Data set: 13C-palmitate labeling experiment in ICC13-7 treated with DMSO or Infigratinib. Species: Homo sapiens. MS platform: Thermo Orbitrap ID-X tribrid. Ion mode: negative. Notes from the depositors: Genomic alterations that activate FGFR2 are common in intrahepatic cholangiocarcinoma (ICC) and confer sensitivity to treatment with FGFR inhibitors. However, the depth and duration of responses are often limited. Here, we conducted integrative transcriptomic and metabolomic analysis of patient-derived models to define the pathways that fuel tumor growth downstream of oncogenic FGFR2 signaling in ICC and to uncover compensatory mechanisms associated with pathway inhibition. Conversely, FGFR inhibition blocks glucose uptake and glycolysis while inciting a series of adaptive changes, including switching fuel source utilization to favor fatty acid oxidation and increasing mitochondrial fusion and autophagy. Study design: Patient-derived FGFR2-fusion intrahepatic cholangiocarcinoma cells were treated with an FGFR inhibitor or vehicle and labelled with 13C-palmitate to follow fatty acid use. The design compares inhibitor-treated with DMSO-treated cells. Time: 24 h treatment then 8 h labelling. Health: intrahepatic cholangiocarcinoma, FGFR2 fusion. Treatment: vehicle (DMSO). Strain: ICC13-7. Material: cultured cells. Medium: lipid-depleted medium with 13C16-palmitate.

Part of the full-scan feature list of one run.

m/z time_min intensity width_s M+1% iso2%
144.975 29.91 1.3e5 9 - -
90.971 29.94 7.0e5 8 - -
194.906 29.94 2.0e5 14 - -
156.943 29.94 1.9e5 8 - -
175.043 29.95 8.1e5 11 3 -
116.929 29.95 2.5e5 11 - -
172.958 29.95 1.1e5 16 - -
100.986 30.00 1.8e5 11 - -
144.975 30.00 1.3e5 8 - -
116.928 30.00 1.0e5 11 - -
94.981 30.03 1.5e6 11 - -
90.971 30.03 7.4e5 8 - -
100.986 30.03 5.2e5 8 - -
175.043 30.04 3.4e5 7 0 -
175.043 30.09 8.4e5 8 5 -
194.906 30.09 2.0e5 8 - -
100.986 30.09 1.8e5 5 - -
172.958 30.09 1.1e5 8 - -
212.075 30.12 7.4e5 14 - -
100.986 30.12 5.1e5 8 - -
116.929 30.12 2.6e5 8 - -
156.943 30.12 1.8e5 11 - -
175.043 30.14 3.4e5 5 - -
175.043 30.18 8.4e5 8 - -
100.986 30.18 1.8e5 7 - -
144.975 30.18 1.3e5 8 - -
90.971 30.21 7.6e5 16 - -
76.970 30.21 5.3e5 14 - -
116.929 30.21 2.5e5 8 - -
172.958 30.21 1.2e5 14 1 -
100.986 30.23 4.9e5 5 - -
194.906 30.23 1.9e5 19 - -
144.975 30.23 1.3e5 5 - -
94.981 30.26 1.5e6 8 - -
116.929 30.26 2.4e5 9 - -
156.943 30.27 1.9e5 19 - -
100.986 30.27 1.7e5 11 - -
194.906 30.27 1.2e5 8 - -
116.929 30.27 1.0e5 5 - -
175.043 30.30 8.6e5 5 0 3
90.971 30.30 7.5e5 14 - -
100.986 30.30 5.3e5 6 - -
116.929 30.30 2.5e5 11 - -
144.975 30.30 1.1e5 8 - -
175.043 30.32 3.6e5 8 - -
94.981 30.35 1.5e6 11 - -
175.043 30.35 8.4e5 8 6 3
212.075 30.35 7.2e5 11 11 1
100.986 30.35 5.0e5 5 - -
156.943 30.36 1.9e5 10 - -
100.986 30.36 1.8e5 7 - -
172.958 30.36 1.3e5 16 - -
144.975 30.36 1.2e5 20 - -
90.971 30.39 7.4e5 11 - -
94.981 30.44 1.5e6 14 - -
90.971 30.44 7.8e5 11 - -
175.043 30.45 8.7e5 8 0 -
100.986 30.45 4.9e5 8 - -
144.975 30.45 1.2e5 5 - -
116.929 30.48 2.4e5 19 - -
194.906 30.48 2.0e5 14 - -
156.943 30.48 1.9e5 7 - -
76.970 30.53 5.3e5 22 - -
175.043 30.54 3.6e5 5 13 -
175.043 30.57 8.8e5 8 - -
100.986 30.59 5.1e5 8 - -
175.043 30.59 3.7e5 6 - -
194.906 30.59 1.2e5 6 - -
94.981 30.62 1.5e6 16 - -
90.971 30.62 8.1e5 19 - -
76.970 30.62 5.3e5 8 - -
156.943 30.62 1.9e5 22 1 1
116.928 30.63 1.0e5 11 - -
175.043 30.68 8.8e5 5 6 -
172.958 30.68 1.0e5 14 0 23
94.981 30.71 1.4e6 11 - -
100.986 30.71 5.0e5 8 0 -
175.043 30.72 3.6e5 5 13 -
194.906 30.72 1.9e5 8 - -
144.975 30.72 1.2e5 5 - -
175.043 30.76 8.9e5 6 5 -
90.971 30.76 7.7e5 16 - -
100.986 30.76 4.9e5 14 0 -
116.929 30.77 2.4e5 14 1 -
212.075 30.80 7.3e5 14 - -
175.043 30.86 3.6e5 5 - -
194.906 30.86 1.7e5 11 - -
100.986 30.86 1.7e5 11 - -
144.975 30.86 1.2e5 8 - -
94.981 30.89 1.5e6 11 0 -
100.986 30.89 4.6e5 5 - -
116.929 30.89 2.1e5 8 - -
105.000 30.89 1.6e5 12 - -
172.958 30.89 1.1e5 14 - -
175.043 30.91 8.6e5 11 5 3
100.986 30.91 1.7e5 6 - -
116.929 30.91 9.7e4 5 - -
94.981 30.94 1.4e6 11 0 -
100.986 30.95 4.8e5 5 - -
175.043 30.95 3.7e5 8 12 -
156.943 30.95 2.0e5 16 - -
94.981 30.98 1.5e6 14 0 -
90.971 30.98 8.4e5 19 - -
116.929 30.98 2.3e5 11 - -
175.043 31.00 8.9e5 8 0 -
194.906 31.00 1.9e5 11 - -
100.986 31.00 1.6e5 5 - -
100.986 31.04 4.5e5 5 - -
175.043 31.04 3.7e5 5 0 1
194.906 31.04 1.2e5 11 - -
76.970 31.07 5.1e5 35 - -
172.958 31.07 1.1e5 8 - -
194.906 31.09 1.9e5 14 - -
116.928 31.09 9.8e4 8 - -
100.986 31.12 4.6e5 8 - -
116.929 31.12 2.1e5 8 - -
105.000 31.12 1.6e5 7 - -
175.043 31.13 3.7e5 5 6 8
100.986 31.13 1.7e5 4 - -
144.975 31.13 1.2e5 11 - -
194.906 31.13 1.1e5 8 - -
94.981 31.16 1.4e6 27 - -
90.971 31.16 8.1e5 14 - -
100.986 31.16 4.3e5 8 - -
105.000 31.16 1.5e5 9 - -
175.043 31.18 8.6e5 8 2 3
144.975 31.18 1.2e5 9 - -
172.958 31.18 1.0e5 11 - -
100.986 31.21 4.4e5 8 - -
105.000 31.21 1.5e5 6 - -
175.043 31.25 8.5e5 6 - -
212.075 31.25 7.4e5 16 10 1
156.943 31.27 2.0e5 14 - -
175.043 31.30 8.8e5 8 - -
100.986 31.31 4.4e5 5 - -
194.906 31.31 1.8e5 11 - -
172.958 31.31 1.1e5 16 - -
90.971 31.34 8.2e5 27 - -
156.943 31.34 2.0e5 7 - -
105.000 31.34 1.6e5 6 - -
175.043 31.36 3.7e5 5 6 7
116.929 31.36 2.3e5 19 - -
100.986 31.36 1.6e5 5 - -
100.986 31.40 4.7e5 5 - -
144.975 31.40 1.1e5 8 - -
94.981 31.44 1.5e6 11 - -
175.043 31.44 8.8e5 8 3 3
90.971 31.44 8.7e5 11 - -
76.970 31.44 5.0e5 19 - -
156.943 31.44 2.1e5 6 - -
100.986 31.45 1.6e5 10 - -
144.975 31.45 1.1e5 11 - -
116.929 31.48 2.2e5 11 - -
175.043 31.49 8.9e5 11 7 3
100.986 31.49 4.4e5 5 - -
94.981 31.53 1.4e6 11 - -
90.971 31.53 8.2e5 19 - -
100.986 31.54 1.6e5 10 - -
90.971 31.57 8.5e5 8 - -
175.043 31.57 3.7e5 6 - -
105.000 31.57 1.7e5 19 - -
100.986 31.59 4.4e5 5 - -
194.906 31.59 1.8e5 14 1 1
94.981 31.62 1.4e6 8 - -
90.971 31.62 8.4e5 11 - -
116.929 31.62 2.1e5 8 - -
100.986 31.63 1.6e5 8 - -
194.906 31.63 1.1e5 11 1 2
175.043 31.66 8.8e5 11 - -
100.986 31.66 4.1e5 6 - -
116.929 31.66 2.1e5 8 - -
156.943 31.68 2.0e5 16 - -
144.975 31.68 1.1e5 14 - -
94.981 31.71 1.4e6 11 - -
90.971 31.71 8.4e5 11 - -
212.075 31.71 7.2e5 11 - -
100.986 31.72 4.2e5 8 - -
144.975 31.72 1.1e5 11 - -
94.981 31.75 1.4e6 11 - -
76.970 31.75 4.8e5 11 - -
116.929 31.77 2.2e5 11 - -
156.943 31.77 2.1e5 5 - -
194.906 31.77 1.9e5 11 - -
100.986 31.81 1.6e5 5 - -
144.975 31.81 1.1e5 14 - -
94.981 31.84 1.4e6 11 - -
175.043 31.84 8.8e5 8 2 1
90.971 31.84 8.4e5 14 - -
212.075 31.84 7.7e5 16 - -
76.970 31.84 5.0e5 24 - -
100.986 31.84 3.9e5 14 - -
175.043 31.86 3.7e5 5 6 3
156.943 31.86 2.0e5 8 - -
194.906 31.89 1.7e5 5 - -
105.000 31.89 1.6e5 9 - -
175.043 31.90 8.6e5 8 - -
100.986 31.93 4.2e5 8 - -
172.958 31.93 9.7e4 11 0 -
116.929 31.95 2.3e5 11 - -
194.906 31.95 1.7e5 12 - -
144.975 31.95 1.1e5 5 - -
94.981 31.98 1.4e6 11 - -
175.043 31.98 8.9e5 4 0 1
90.971 31.98 8.6e5 8 - -
156.943 31.98 2.1e5 5 - -
105.000 31.98 1.5e5 7 - -
175.043 31.99 3.7e5 11 13 2
116.928 31.99 9.7e4 11 - -
212.075 32.12 4.8e5 14 - -
100.986 32.12 1.6e5 14 - -
175.043 32.13 2.3e5 9 - -
175.043 32.21 2.5e5 7 - -
100.986 32.21 1.3e5 10 - -
94.981 32.25 4.7e5 11 - -
100.986 32.25 1.2e5 9 - -
90.971 32.30 2.5e5 8 - -
100.986 32.30 1.7e5 5 - -
94.981 32.34 5.8e5 11 - -
212.075 32.34 5.7e5 35 - -
100.986 32.34 1.7e5 8 - -
233.166 32.34 1.0e5 27 - -
175.043 32.36 2.8e5 11 - -
100.986 32.39 1.5e5 8 - -
175.043 32.43 2.3e5 10 - -
100.986 32.43 1.2e5 8 - -
175.043 32.45 1.2e5 5 - -
100.986 32.48 1.5e5 8 - -
94.981 32.52 6.3e5 11 - -
175.043 32.52 3.2e5 14 0 2
100.986 32.52 2.1e5 13 2 1
122.968 32.57 1.7e5 8 - -
100.986 32.58 4.9e5 10 1 1
188.939 32.58 1.8e5 8 1 -
144.975 32.58 1.1e5 10 2 1
166.957 32.58 1.1e5 5 2 -
122.967 32.58 1.0e5 12 - -
80.965 32.61 3.9e5 8 - -
156.943 32.61 1.3e5 19 - -
76.988 32.66 8.5e5 14 1 1
94.981 32.66 7.8e5 14 - -
116.929 32.66 9.8e4 5 - -
175.043 32.71 2.4e5 5 8 -
116.929 32.75 8.6e5 8 - -
76.970 32.75 3.5e5 8 - -
175.043 32.77 2.5e5 5 - -
178.903 32.80 1.4e5 5 2 -
194.906 32.80 1.2e5 9 - -
117.929 32.80 9.7e4 8 6 -
202.079 44.34 3.3e5 8 - -
